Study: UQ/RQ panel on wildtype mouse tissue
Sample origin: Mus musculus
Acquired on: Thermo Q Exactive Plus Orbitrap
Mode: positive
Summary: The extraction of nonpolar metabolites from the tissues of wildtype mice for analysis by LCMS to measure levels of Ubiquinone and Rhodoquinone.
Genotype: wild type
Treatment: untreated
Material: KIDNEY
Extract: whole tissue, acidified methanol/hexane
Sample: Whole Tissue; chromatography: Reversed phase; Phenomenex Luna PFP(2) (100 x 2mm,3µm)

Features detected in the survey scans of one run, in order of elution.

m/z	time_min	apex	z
759.582	5.65	2.9e4	-
879.782	5.65	2.2e4	-
954.730	5.65	1.9e4	-
738.661	5.65	1.8e4	1
840.784	5.66	6.6e4	-
834.732	5.66	5.2e4	1
716.553	5.66	2.9e4	-
744.572	5.66	2.3e4	-
809.583	5.66	1.7e4	-
857.771	5.67	6.8e4	1
628.499	5.67	4.9e4	-
672.529	5.67	4.1e4	-
861.727	5.67	3.1e4	-
955.702	5.67	2.2e4	-
664.644	5.67	1.8e4	-
907.703	5.68	4.3e4	-
969.718	5.68	4.0e4	-
953.723	5.68	3.9e4	-
875.779	5.68	3.9e4	-
808.725	5.68	2.4e4	-
974.858	5.68	2.3e4	-
782.571	5.68	2.1e4	-
611.612	5.68	2.1e4	-
796.674	5.68	2.0e4	-
751.539	5.68	1.8e4	-
942.824	5.69	6.0e4	-
685.410	5.69	5.8e4	1
760.592	5.69	4.0e4	-
642.514	5.69	3.4e4	-
931.643	5.69	2.9e4	-
863.770	5.70	5.7e4	-
902.784	5.70	3.2e4	-
765.529	5.70	2.5e4	-
787.631	5.70	2.1e4	-
702.415	5.70	2.0e4	-
761.584	5.70	1.9e4	-
689.522	5.70	1.8e4	-
629.503	5.70	1.8e4	-
619.529	5.71	2.3e4	1
753.517	5.71	1.9e4	1
972.844	5.72	3.7e4	-
904.808	5.72	1.9e4	-
661.501	5.72	1.9e4	-
960.851	5.72	1.8e4	-
863.635	5.73	3.8e4	-
973.832	5.73	2.9e4	-
993.725	5.73	2.1e4	1
617.519	5.74	4.1e4	1
884.690	5.74	4.0e4	-
808.580	5.74	2.3e4	-
788.497	5.75	2.1e4	-
993.714	5.75	1.8e4	-
764.525	5.76	4.8e4	-
838.769	5.76	3.4e4	-
765.519	5.76	2.7e4	-
905.647	5.76	2.0e4	-
685.401	5.77	5.4e4	-
882.767	5.77	4.6e4	-
844.723	5.77	3.5e4	-
623.504	5.77	2.0e4	-
665.584	5.78	2.5e4	1
794.603	5.78	2.2e4	-
739.505	5.78	1.9e4	-
877.665	5.79	5.2e4	1
861.706	5.79	4.2e4	-
858.771	5.79	2.8e4	-
950.811	5.79	2.5e4	-
985.673	5.80	2.2e4	-
830.733	5.81	5.3e4	1
610.621	5.81	4.5e4	-
851.644	5.81	4.2e4	1
932.824	5.81	3.9e4	-
638.668	5.81	2.1e4	-
818.603	5.81	1.8e4	-
984.684	5.82	2.9e4	-
977.753	5.82	2.2e4	1
777.575	5.82	1.9e4	-
974.819	5.83	2.5e4	-
611.611	5.83	1.9e4	-
944.685	5.84	6.6e4	-
907.772	5.84	3.5e4	-
971.727	5.84	2.1e4	-
661.505	5.84	1.9e4	-
906.798	5.85	6.7e4	-
904.800	5.85	4.7e4	-
983.677	5.85	4.1e4	-
647.506	5.85	2.9e4	-
985.688	5.85	2.7e4	-
810.570	5.85	2.2e4	-
621.631	5.85	2.2e4	1
605.417	5.85	1.8e4	-
880.769	5.86	5.6e4	-
905.815	5.86	2.7e4	-
685.410	5.87	4.7e4	-
881.751	5.87	3.3e4	-
834.592	5.87	2.6e4	-
645.499	5.87	2.0e4	-
929.694	5.88	4.1e4	-
955.716	5.88	3.1e4	1
908.797	5.89	3.6e4	-
934.679	5.89	2.4e4	-
650.651	5.89	2.0e4	-
629.499	5.91	1.8e4	-
894.827	5.92	3.7e4	-
774.569	5.92	2.0e4	-
915.723	5.94	6.8e4	-
916.803	5.94	6.4e4	-
879.761	5.94	6.3e4	-
685.394	5.94	5.8e4	-
752.524	5.94	4.6e4	-
610.609	5.94	4.5e4	-
600.493	5.94	4.0e4	-
621.440	5.94	3.9e4	-
625.397	5.94	3.7e4	1
936.709	5.94	3.4e4	-
658.509	5.94	3.0e4	1
660.669	5.94	2.8e4	1
678.677	5.94	2.7e4	1
791.548	5.94	2.3e4	-
827.733	5.94	2.2e4	-
937.724	5.95	6.2e4	-
601.527	5.95	4.7e4	-
798.675	5.95	3.8e4	-
669.418	5.95	2.7e4	-
796.544	5.95	1.8e4	-
686.543	5.96	2.7e4	-
810.553	5.96	2.4e4	-
751.531	5.96	1.8e4	-
797.667	5.98	7.0e4	-
792.712	5.98	6.5e4	1
885.692	5.98	4.8e4	1
787.627	5.98	3.9e4	1
723.507	5.98	2.7e4	-
765.527	5.98	2.4e4	-
766.687	5.98	2.0e4	1
907.661	5.99	4.5e4	-
788.642	5.99	2.8e4	-
781.155	5.99	2.8e4	-
852.727	5.99	2.7e4	-
748.544	5.99	2.0e4	-
713.443	5.99	2.0e4	-
727.461	5.99	1.8e4	-
853.738	6.00	5.2e4	1
947.766	6.00	1.9e4	-
935.689	6.01	5.3e4	1
780.155	6.01	3.1e4	-
779.151	6.02	3.3e4	-
784.596	6.02	3.0e4	1
843.704	6.02	2.0e4	-
771.649	6.03	4.5e4	1
610.620	6.03	4.3e4	-
841.688	6.03	4.3e4	1
931.677	6.03	2.3e4	-
941.733	6.04	5.9e4	-
786.620	6.04	2.9e4	-
794.618	6.04	2.9e4	-
661.494	6.04	1.7e4	-
600.470	6.05	3.6e4	-
621.432	6.05	3.3e4	-
635.462	6.05	3.1e4	-
956.739	6.05	2.4e4	-
744.579	6.05	2.0e4	-
862.756	6.05	1.9e4	-
753.521	6.05	1.8e4	-
836.739	6.06	2.1e4	-
810.701	6.06	2.0e4	-
888.765	6.06	2.0e4	-
772.510	6.07	2.5e4	-
930.736	6.07	2.4e4	-
714.598	6.07	2.1e4	-
946.872	6.08	5.2e4	-
605.537	6.08	2.2e4	1
940.747	6.09	5.4e4	-
951.822	6.09	4.3e4	1
711.531	6.09	1.7e4	-
824.697	6.09	1.7e4	-
894.812	6.10	5.4e4	-
985.696	6.10	3.2e4	1
947.845	6.10	3.1e4	-
840.681	6.11	2.5e4	-
916.809	6.12	5.9e4	-
979.774	6.12	3.0e4	1
995.741	6.12	2.6e4	1
914.735	6.13	6.0e4	-
974.836	6.13	3.0e4	-
702.526	6.13	1.8e4	-
723.513	6.14	2.1e4	-
684.510	6.15	3.4e4	-
832.751	6.16	5.3e4	1
885.769	6.16	4.7e4	-
642.609	6.16	2.1e4	-
623.507	6.16	1.8e4	-
907.677	6.17	5.4e4	-
666.606	6.17	4.7e4	1
881.679	6.17	4.7e4	1
837.708	6.17	4.5e4	-
752.514	6.17	3.9e4	-
710.519	6.17	3.4e4	-
854.689	6.17	2.8e4	-
827.652	6.17	2.4e4	-
